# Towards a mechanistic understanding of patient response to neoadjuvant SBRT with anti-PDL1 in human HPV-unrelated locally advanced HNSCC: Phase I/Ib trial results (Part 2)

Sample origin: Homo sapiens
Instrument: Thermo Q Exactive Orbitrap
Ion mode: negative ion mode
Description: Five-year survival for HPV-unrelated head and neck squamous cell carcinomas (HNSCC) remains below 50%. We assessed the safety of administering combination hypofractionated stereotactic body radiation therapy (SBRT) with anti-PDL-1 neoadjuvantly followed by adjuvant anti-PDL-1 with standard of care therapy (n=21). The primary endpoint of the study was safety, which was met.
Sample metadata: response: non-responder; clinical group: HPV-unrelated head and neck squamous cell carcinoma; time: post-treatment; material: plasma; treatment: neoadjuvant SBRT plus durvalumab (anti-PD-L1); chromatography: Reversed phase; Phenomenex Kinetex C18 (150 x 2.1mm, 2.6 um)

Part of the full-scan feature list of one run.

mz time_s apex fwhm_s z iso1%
391.305 145 6.6e4 4 - -
134.893 145 5.6e4 5 - -
297.207 145 5.1e4 1 - -
228.088 145 4.2e4 18 - -
112.998 145 3.6e4 21 - -
187.081 145 3.3e4 6 - -
141.029 145 3.0e4 3 - -
407.265 145 2.7e4 4 - -
277.095 145 2.7e4 6 - -
149.082 145 2.7e4 3 - -
268.059 145 2.5e4 4 - -
108.032 145 2.3e4 4 - -
81.008 145 2.0e4 1 - -
175.036 145 2.0e4 4 - -
114.008 145 1.1e5 4 - -
114.018 145 2.5e4 6 - -
131.023 145 2.3e4 7 - -
178.049 146 3.0e4 5 - -
802.561 146 3.7e4 13 - -
198.065 146 1.9e4 8 - -
230.068 147 2.4e4 4 - -
151.014 147 1.7e4 5 - -
134.011 147 2.5e4 5 - -
173.029 147 2.1e4 4 - -
228.064 147 2.0e4 4 - -
301.217 148 6.1e4 1 - -
221.045 148 2.0e4 5 - -
240.052 148 1.8e4 5 - -
215.057 148 1.8e4 3 - -
133.003 148 2.4e4 14 - -
277.096 148 2.1e4 6 - -
191.020 148 1.9e4 3 - -
151.061 149 2.9e4 23 - -
251.201 149 8.4e4 2 - -
199.044 149 2.2e4 4 - -
114.018 149 2.0e4 17 - -
152.009 150 2.2e4 8 - -
179.020 150 2.1e4 8 - -
94.028 150 2.1e4 17 - -
127.016 150 2.5e4 2 - -
209.046 150 2.2e4 8 - -
187.098 150 1.9e4 4 - -
114.008 151 1.0e5 3 - -
174.049 151 3.2e4 2 - -
500.278 151 2.9e4 3 - -
72.992 151 2.8e4 13 - -
104.000 151 2.5e4 4 - -
253.809 151 2.3e4 8 - -
189.060 151 2.2e4 11 - -
164.057 151 2.0e4 17 - -
122.054 151 1.8e4 5 - -
124.027 152 2.6e4 4 - -
161.022 153 1.7e4 2 - -
166.025 153 1.9e4 5 - -
238.073 153 1.7e4 3 - -
279.075 153 1.5e4 3 - -
168.056 153 1.5e4 4 - -
114.008 154 8.7e4 3 - -
136.998 154 2.0e4 5 - -
180.018 155 1.9e4 7 - -
127.016 155 2.8e4 5 - -
157.027 155 2.4e4 9 - -
88.005 155 2.3e4 7 - -
104.000 155 2.1e4 3 - -
174.053 155 2.1e4 7 - -
277.095 155 1.8e4 2 - -
151.014 155 1.7e4 3 - -
226.061 155 1.7e4 2 - -
198.065 156 1.8e4 2 - -
150.041 156 1.3e4 5 - -
127.016 157 2.0e4 2 - -
139.014 157 1.4e4 2 - -
166.025 157 1.5e4 8 - -
868.606 157 2.1e4 2 - -
255.233 158 1.1e5 25 - -
533.406 158 1.0e5 3 1 38
283.264 158 9.8e4 9 - -
816.576 158 7.2e4 3 - -
844.606 158 5.2e4 3 - -
519.390 158 4.4e4 3 - -
818.590 158 4.1e4 9 - -
761.581 158 2.9e4 3 - -
239.201 158 2.8e4 5 - -
325.184 158 2.3e4 3 - -
215.104 158 2.0e4 10 - -
115.050 158 1.6e4 7 - -
366.268 158 1.6e4 3 - -
449.294 158 1.6e4 2 - -
214.109 158 1.5e4 3 - -
176.093 158 1.4e4 2 - -
476.278 158 2.6e4 6 - -
842.591 158 2.6e4 13 - -
278.116 158 2.0e4 10 - -
253.809 158 1.8e4 7 - -
199.081 158 1.7e4 4 - -
279.111 158 1.7e4 2 - -
255.064 158 1.6e4 4 - -
236.032 158 1.4e4 2 - -
162.017 159 1.3e4 2 - -
557.496 159 9.4e4 2 - -
91.005 159 2.0e4 9 - -
124.027 159 1.4e4 4 - -
152.009 160 1.5e4 2 - -
92.013 161 1.9e4 7 - -
193.072 161 1.4e4 4 - -
122.054 161 2.0e4 13 - -
139.014 161 1.5e4 6 - -
583.512 161 1.5e5 2 1 49
886.553 162 4.2e4 22 - -
121.028 162 3.5e4 3 - -
868.607 162 2.9e4 4 - -
845.609 162 2.6e4 10 - -
172.070 162 2.6e4 11 - -
155.001 162 1.9e4 7 - -
325.184 163 2.5e4 11 - -
819.592 163 2.0e4 3 - -
191.093 163 1.9e4 13 - -
135.944 163 1.7e4 8 - -
885.549 163 8.0e4 7 - -
279.111 163 2.7e4 3 - -
265.148 163 2.5e4 9 - -
256.236 163 2.3e4 4 - -
170.071 163 2.2e4 10 - -
192.052 163 2.1e4 2 - -
255.064 163 2.0e4 8 - -
158.911 163 1.8e4 3 - -
143.043 163 1.8e4 5 - -
203.093 163 1.8e4 4 - -
236.057 163 1.7e4 2 - -
291.111 163 1.6e4 7 - -
134.893 164 9.1e4 6 - -
136.890 164 3.5e4 6 - -
366.268 164 2.2e4 4 - -
127.016 164 2.1e4 6 - -
173.029 164 1.6e4 7 - -
398.280 165 5.2e4 1 - -
168.019 165 2.4e4 4 - -
170.054 165 2.2e4 1 - -
109.027 165 1.2e4 3 - -
325.238 165 1.7e5 2 1 19
315.209 165 1.6e5 2 - -
375.221 165 1.6e5 3 1 19
329.248 165 8.9e4 1 - -
317.207 165 6.3e4 2 - -
509.361 165 3.2e4 8 - -
211.049 165 2.0e4 8 - -
212.021 166 1.5e4 5 - -
157.027 166 2.3e4 11 - -
174.005 166 2.0e4 7 - -
137.009 166 1.9e4 12 - -
180.018 166 1.8e4 9 - -
209.046 166 1.6e4 3 - -
122.022 167 2.1e4 13 - -
367.263 168 6.0e4 2 - -
114.018 168 2.3e4 7 - -
231.063 168 2.1e4 10 - -
88.005 168 2.0e4 9 - -
278.116 168 1.9e4 4 - -
761.581 168 1.6e4 5 - -
192.015 168 1.6e4 7 - -
178.049 168 1.8e4 4 - -
247.048 168 1.6e4 6 - -
114.008 168 8.2e4 7 - -
193.051 168 1.7e4 4 - -
842.589 168 1.7e4 4 - -
188.033 169 2.0e4 9 - -
199.081 169 1.8e4 7 - -
158.911 169 1.7e4 5 - -
265.148 169 1.8e4 5 - -
149.082 171 2.2e4 9 - -
214.109 171 1.4e4 4 - -
186.053 172 1.3e4 6 - -
172.070 172 2.6e4 4 - -
173.070 172 1.9e4 11 - -
87.007 173 1.7e4 5 - -
193.072 173 1.4e4 4 - -
198.029 174 2.4e4 13 - -
228.064 174 2.3e4 9 - -
127.016 174 2.1e4 6 - -
199.081 174 2.0e4 2 - -
277.095 174 1.9e4 6 - -
255.063 174 1.7e4 4 - -
182.023 174 1.6e4 4 - -
145.022 175 2.3e4 16 - -
178.049 175 1.9e4 8 - -
231.042 175 1.6e4 3 - -
253.217 176 1.3e5 2 - -
158.911 176 2.0e4 4 - -
279.111 176 2.2e4 2 - -
192.052 176 1.9e4 8 - -
166.025 177 1.9e4 3 - -
198.065 177 2.5e4 15 - -
249.064 177 2.3e4 18 - -
197.065 177 2.2e4 17 - -
179.023 177 3.0e4 23 - -
211.049 177 2.3e4 11 - -
186.030 177 1.8e4 7 - -
173.070 177 1.5e4 2 - -
816.575 178 5.5e4 7 1 50
818.590 178 4.0e4 16 - -
840.575 178 3.7e4 10 1 48
151.061 178 2.7e4 15 - -
137.009 178 2.2e4 5 - -
221.121 178 2.2e4 10 - -
802.560 178 2.2e4 15 - -
842.589 178 2.2e4 6 - -
114.018 178 2.0e4 6 - -
845.609 178 1.9e4 15 - -
127.016 178 2.8e4 5 - -
193.051 178 2.1e4 8 - -
247.048 178 2.1e4 5 - -
365.342 179 2.9e4 3 - -
868.606 179 2.6e4 13 - -
182.034 179 2.5e4 23 - -
198.061 179 2.1e4 21 - -
136.998 179 2.1e4 6 - -
122.054 179 2.1e4 10 - -
533.406 179 1.0e5 8 - -
283.264 179 9.5e4 17 - -
311.295 179 7.0e4 3 - -
844.606 179 4.1e4 8 - -
145.998 179 3.6e4 22 - -
235.037 179 2.3e4 19 - -
255.063 179 2.0e4 5 - -
449.294 179 2.0e4 3 - -
278.079 179 1.9e4 2 - -
253.048 179 1.8e4 1 - -
149.082 179 2.2e4 5 - -
160.910 179 2.1e4 12 - -
209.046 179 2.0e4 5 - -
199.080 179 1.9e4 4 - -
155.001 180 2.7e4 11 - -
131.023 180 2.4e4 10 - -
103.029 180 1.9e4 6 - -
284.267 180 1.9e4 2 - -
139.014 181 1.6e4 3 - -
211.062 181 2.4e4 15 - -
212.021 181 1.6e4 4 - -
175.037 182 2.0e4 3 - -
127.016 182 2.2e4 1 - -
114.008 183 1.3e5 3 - -
106.016 183 9.1e4 14 - -
157.027 183 2.6e4 11 - -
122.022 183 2.5e4 8 - -
228.064 183 2.5e4 20 - -
174.005 183 2.3e4 4 - -
145.022 183 2.3e4 10 - -
88.005 183 2.1e4 3 - -
90.016 183 2.0e4 2 - -
131.024 183 1.9e4 2 - -
365.264 183 9.4e4 12 - -
291.210 183 5.8e4 1 - -
374.281 183 5.3e4 1 - -
118.023 183 4.5e4 19 - -
417.340 183 4.0e4 2 - -
92.013 183 3.3e4 17 - -
178.049 183 3.0e4 3 - -
104.000 183 3.0e4 13 - -
291.111 183 2.5e4 4 - -
197.070 183 2.5e4 6 - -
166.025 183 2.2e4 3 - -
168.019 183 2.1e4 16 - -
116.011 183 2.1e4 3 - -
173.029 183 1.9e4 7 - -
193.051 183 1.8e4 4 - -
196.045 183 1.8e4 3 - -
96.031 183 3.8e4 52 - -
152.009 183 2.6e4 8 - -
231.063 183 2.5e4 15 - -
143.043 183 2.3e4 6 - -
108.032 183 2.3e4 6 - -
124.026 183 2.3e4 14 - -
279.111 183 2.2e4 7 - -
199.045 183 2.0e4 6 - -
170.059 183 2.0e4 8 - -
537.488 185 1.5e5 2 1 37
199.081 185 2.2e4 4 - -
509.361 185 3.6e4 18 - -
377.236 185 1.7e5 3 1 19
265.148 185 2.7e4 12 - -
325.184 185 2.6e4 13 - -
158.911 185 2.6e4 18 - -
400.297 186 4.9e4 2 - -
147.019 186 3.0e4 21 - -
230.068 186 3.0e4 19 - -
379.296 186 2.6e4 1 - -
211.049 186 2.6e4 3 - -
236.032 186 2.0e4 5 - -
186.030 186 2.0e4 3 - -
157.027 186 2.3e4 5 - -
172.070 187 2.5e4 5 - -
120.032 187 1.9e4 6 - -
186.053 189 2.5e4 13 - -
238.073 189 2.2e4 3 - -
228.100 189 1.8e4 5 - -
289.095 189 1.6e4 3 - -
179.023 190 3.5e4 5 - -
153.019 190 3.4e4 6 - -
157.027 190 3.0e4 3 - -
213.041 190 2.9e4 37 - -
193.051 190 2.4e4 12 - -
192.052 190 2.4e4 10 - -
162.053 190 2.3e4 22 - -
168.019 190 2.3e4 4 - -
173.029 190 2.1e4 6 - -
175.037 190 2.1e4 4 - -
174.005 190 1.9e4 4 - -
268.095 190 1.8e4 4 - -
215.104 190 1.8e4 4 - -
136.998 190 1.7e4 4 - -
175.044 190 4.1e4 50 - -
194.021 190 2.6e4 14 - -
236.032 190 2.3e4 4 - -
205.026 190 2.3e4 8 - -
236.057 190 2.2e4 11 - -
247.048 190 2.1e4 2 - -
104.000 190 2.1e4 9 - -
237.064 190 2.0e4 4 - -
189.060 190 1.8e4 5 - -
124.026 190 2.2e4 7 - -
105.032 191 1.5e5 38 - -
122.022 191 2.8e4 5 - -
109.027 191 2.7e4 3 - -
173.070 191 2.5e4 5 - -
197.065 191 2.5e4 12 - -
94.028 191 2.3e4 7 - -
122.054 191 2.2e4 10 - -
90.016 191 2.1e4 2 - -
533.406 193 1.2e5 6 - -
193.026 193 9.5e4 38 - -
121.028 193 5.6e4 4 - -
519.390 193 3.5e4 12 - -
365.218 193 2.8e4 7 - -
188.045 193 2.8e4 15 - -
840.575 193 2.8e4 12 - -
243.100 193 2.7e4 14 - -
817.578 193 2.1e4 4 - -
449.294 193 1.9e4 4 - -
391.305 193 3.4e4 8 - -
844.606 193 3.4e4 11 - -
155.001 193 2.9e4 11 - -
291.111 193 2.0e4 4 - -
818.590 194 2.5e4 5 - -
211.062 194 2.5e4 12 - -
253.809 194 2.4e4 13 - -
168.056 194 2.2e4 6 - -
180.018 194 2.1e4 6 - -
174.005 194 2.1e4 8 - -
166.040 194 2.0e4 6 - -
125.054 194 1.8e4 4 - -
186.053 195 2.3e4 7 - -
197.070 195 1.9e4 2 - -
110.023 196 1.5e4 3 - -
277.095 196 2.4e4 19 - -
134.893 197 9.9e4 2 - -
136.890 197 2.8e4 4 - -
273.064 197 1.5e4 2 - -
197.065 198 2.3e4 7 - -
114.008 198 1.2e5 13 - -
172.014 198 2.1e4 5 - -
172.034 198 1.8e4 3 - -
104.000 198 1.8e4 3 - -
279.075 198 2.3e4 4 - -
198.065 199 2.6e4 17 - -
215.057 199 2.6e4 5 - -
228.063 199 2.6e4 5 - -
230.068 199 2.5e4 9 - -
170.071 199 2.4e4 5 - -
199.081 199 2.4e4 14 - -
133.003 199 2.3e4 19 - -
215.104 199 2.1e4 3 - -
108.032 199 1.9e4 4 - -
209.046 199 2.5e4 9 - -
126.008 200 3.0e4 44 - -
147.049 200 2.3e4 4 - -
238.073 200 2.0e4 5 - -
203.068 200 2.0e4 17 - -
120.032 200 2.3e4 8 - -
265.059 201 1.7e4 2 - -
127.016 202 4.2e4 19 - -
173.070 202 3.0e4 9 - -
100.003 202 2.9e4 12 - -
188.033 202 2.8e4 8 - -
145.022 202 2.3e4 12 - -
205.026 202 1.9e4 3 - -
295.264 203 1.4e5 3 - -
181.026 203 7.2e4 37 - -
182.034 203 2.9e4 37 - -
231.042 203 2.5e4 9 - -
236.069 203 1.1e5 44 - -
158.022 203 6.9e4 38 - -
238.048 203 6.7e4 32 - -
194.034 203 4.9e4 22 - -
220.037 203 4.2e4 53 - -
119.060 203 4.0e4 39 - -
165.077 203 3.9e4 37 - -
278.116 203 3.7e4 19 - -
278.079 203 3.0e4 17 - -
247.048 203 2.9e4 11 - -
180.018 203 2.8e4 4 - -
